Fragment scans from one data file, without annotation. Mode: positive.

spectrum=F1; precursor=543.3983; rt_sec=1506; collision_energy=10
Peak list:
mass=543.399;height=643,mass=437.778;height=94,mass=437.277;height=480,mass=436.775;height=999,mass=428.262;height=92,mass=417.163;height=42,mass=403.731;height=40,mass=332.374;height=37
mass=315.176;height=36,mass=77.890;height=38

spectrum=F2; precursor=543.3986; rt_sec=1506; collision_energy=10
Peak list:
mass=543.398;height=601,mass=493.534;height=51,mass=468.660;height=52,mass=467.688;height=53,mass=437.776;height=55,mass=437.276;height=519,mass=436.775;height=999,mass=428.762;height=69
mass=428.262;height=112,mass=373.199;height=50

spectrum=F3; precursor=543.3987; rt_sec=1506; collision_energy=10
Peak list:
mass=543.398;height=686,mass=516.087;height=29,mass=491.769;height=30,mass=437.277;height=399,mass=436.775;height=999,mass=428.761;height=30,mass=428.262;height=108,mass=385.421;height=28
mass=272.970;height=29,mass=178.227;height=39

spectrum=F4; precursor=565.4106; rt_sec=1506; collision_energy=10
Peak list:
mass=565.410;height=999,mass=459.289;height=282,mass=458.788;height=861,mass=450.275;height=72,mass=414.833;height=49,mass=173.078;height=89,mass=168.958;height=51,mass=113.101;height=52
mass=70.998;height=53,mass=62.051;height=49

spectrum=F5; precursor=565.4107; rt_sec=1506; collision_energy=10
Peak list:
mass=565.410;height=630,mass=548.341;height=34,mass=527.849;height=37,mass=459.789;height=41,mass=459.289;height=365,mass=458.788;height=999,mass=450.275;height=107,mass=348.796;height=34
mass=245.953;height=32,mass=177.111;height=37

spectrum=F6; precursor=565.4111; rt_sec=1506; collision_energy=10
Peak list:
mass=565.410;height=825,mass=562.188;height=42,mass=459.791;height=147,mass=459.290;height=414,mass=458.788;height=999,mass=450.780;height=49,mass=450.274;height=72,mass=416.900;height=44
mass=410.152;height=44,mass=173.078;height=44

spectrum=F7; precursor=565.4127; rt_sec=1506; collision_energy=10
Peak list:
mass=565.411;height=962,mass=501.394;height=42,mass=459.289;height=356,mass=458.788;height=999,mass=450.275;height=134,mass=282.967;height=43,mass=173.078;height=51,mass=133.086;height=47
mass=96.068;height=41,mass=84.096;height=42

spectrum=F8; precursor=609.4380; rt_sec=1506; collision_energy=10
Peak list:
mass=609.438;height=849,mass=600.925;height=48,mass=575.221;height=36,mass=507.805;height=37,mass=503.316;height=318,mass=502.814;height=999,mass=494.302;height=100,mass=432.946;height=36
mass=177.111;height=53,mass=101.975;height=37

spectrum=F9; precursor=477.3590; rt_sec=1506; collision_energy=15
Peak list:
mass=460.283;height=165,mass=371.237;height=192,mass=370.735;height=746,mass=362.724;height=316,mass=362.222;height=999,mass=221.138;height=54,mass=177.112;height=66,mass=173.078;height=71
mass=133.086;height=84,mass=89.060;height=73

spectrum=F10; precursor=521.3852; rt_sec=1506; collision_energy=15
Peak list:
mass=521.384;height=75,mass=415.264;height=339,mass=414.762;height=999,mass=406.750;height=111,mass=406.249;height=466,mass=335.902;height=44,mass=221.138;height=74,mass=173.078;height=132
mass=165.839;height=42,mass=89.060;height=52

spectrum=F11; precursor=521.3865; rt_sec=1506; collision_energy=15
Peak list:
mass=521.385;height=138,mass=415.263;height=350,mass=414.762;height=999,mass=406.750;height=255,mass=406.249;height=699,mass=178.228;height=107,mass=177.112;height=40,mass=173.078;height=126
mass=133.086;height=92,mass=89.060;height=74

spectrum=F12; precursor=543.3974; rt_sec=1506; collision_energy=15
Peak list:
mass=437.778;height=111,mass=437.276;height=507,mass=436.774;height=999,mass=428.763;height=254,mass=428.261;height=532,mass=221.138;height=83,mass=178.215;height=80,mass=177.112;height=73
mass=133.086;height=110,mass=89.060;height=89

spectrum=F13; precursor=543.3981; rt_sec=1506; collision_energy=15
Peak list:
mass=543.396;height=99,mass=437.276;height=301,mass=436.774;height=999,mass=428.763;height=151,mass=428.261;height=482,mass=243.151;height=51,mass=221.138;height=87,mass=199.124;height=46
mass=177.112;height=57,mass=133.086;height=80

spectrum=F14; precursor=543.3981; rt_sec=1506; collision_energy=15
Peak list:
mass=543.397;height=124,mass=437.277;height=259,mass=436.775;height=999,mass=428.762;height=165,mass=428.261;height=470,mass=260.229;height=49,mass=243.152;height=56,mass=221.138;height=93
mass=173.078;height=55,mass=133.086;height=114

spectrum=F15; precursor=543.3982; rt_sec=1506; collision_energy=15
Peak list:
mass=543.397;height=116,mass=437.277;height=324,mass=436.775;height=999,mass=428.763;height=98,mass=428.262;height=527,mass=221.138;height=80,mass=199.125;height=47,mass=177.112;height=84
mass=133.086;height=106,mass=89.060;height=72

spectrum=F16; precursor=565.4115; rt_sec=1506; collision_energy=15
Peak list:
mass=565.409;height=149,mass=459.290;height=293,mass=458.788;height=999,mass=450.776;height=81,mass=450.274;height=240,mass=221.138;height=36,mass=177.112;height=45,mass=173.078;height=68
mass=133.086;height=88,mass=89.060;height=36

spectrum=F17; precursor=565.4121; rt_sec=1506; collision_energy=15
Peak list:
mass=565.407;height=202,mass=459.290;height=416,mass=458.788;height=999,mass=450.775;height=66,mass=450.275;height=313,mass=436.774;height=59,mass=221.137;height=61,mass=199.126;height=49
mass=177.112;height=65,mass=133.086;height=131

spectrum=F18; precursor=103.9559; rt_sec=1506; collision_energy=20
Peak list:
mass=103.956;height=65,mass=62.929;height=999,mass=60.081;height=32

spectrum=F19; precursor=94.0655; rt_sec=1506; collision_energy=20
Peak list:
mass=94.065;height=999,mass=89.040;height=8,mass=83.039;height=8,mass=82.014;height=8,mass=80.035;height=154,mass=78.037;height=12,mass=71.029;height=240

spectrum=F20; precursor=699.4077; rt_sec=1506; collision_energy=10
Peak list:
mass=699.407;height=999,mass=698.454;height=10

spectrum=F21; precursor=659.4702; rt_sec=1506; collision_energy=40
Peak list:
mass=659.470;height=999,mass=483.384;height=172,mass=331.154;height=613,mass=230.994;height=99,mass=228.998;height=351,mass=199.075;height=82,mass=184.889;height=152,mass=173.078;height=336
mass=133.086;height=138,mass=89.060;height=317

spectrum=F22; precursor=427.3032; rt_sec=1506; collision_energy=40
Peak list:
mass=427.303;height=999,mass=232.992;height=68,mass=230.993;height=89,mass=228.997;height=175,mass=224.029;height=64,mass=184.888;height=111,mass=96.922;height=86,mass=90.977;height=59
mass=82.945;height=81,mass=80.948;height=189

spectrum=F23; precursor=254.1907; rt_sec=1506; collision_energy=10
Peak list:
mass=254.191;height=999,mass=185.889;height=8

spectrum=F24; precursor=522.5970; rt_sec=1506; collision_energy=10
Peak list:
mass=522.597;height=999,mass=327.201;height=6

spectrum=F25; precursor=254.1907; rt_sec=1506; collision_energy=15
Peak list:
mass=254.191;height=999,mass=208.014;height=6,mass=185.889;height=7

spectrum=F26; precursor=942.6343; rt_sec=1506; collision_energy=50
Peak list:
mass=287.142;height=252,mass=199.090;height=270,mass=135.076;height=249,mass=121.060;height=510,mass=111.037;height=254,mass=91.049;height=621,mass=89.055;height=999,mass=87.039;height=521
mass=71.080;height=602,mass=57.065;height=384

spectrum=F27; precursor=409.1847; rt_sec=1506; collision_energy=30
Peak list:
mass=409.183;height=999,mass=357.826;height=59,mass=357.800;height=49,mass=334.812;height=68,mass=294.228;height=41,mass=206.842;height=51,mass=110.059;height=27,mass=107.967;height=29
mass=90.977;height=157,mass=80.948;height=140

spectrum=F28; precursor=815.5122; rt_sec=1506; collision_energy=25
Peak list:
mass=815.513;height=739,mass=355.069;height=71,mass=299.061;height=32,mass=264.268;height=29,mass=185.076;height=36,mass=184.073;height=999,mass=133.085;height=32,mass=89.059;height=46
mass=86.096;height=33

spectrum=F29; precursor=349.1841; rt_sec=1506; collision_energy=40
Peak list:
mass=349.184;height=999

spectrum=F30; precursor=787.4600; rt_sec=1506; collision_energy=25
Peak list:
mass=787.459;height=999,mass=312.297;height=10,mass=311.294;height=68,mass=283.262;height=9,mass=264.268;height=16,mass=184.072;height=287,mass=133.085;height=45,mass=89.059;height=59
mass=87.043;height=11,mass=71.084;height=7

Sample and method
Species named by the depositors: Homo sapiens
Dataset: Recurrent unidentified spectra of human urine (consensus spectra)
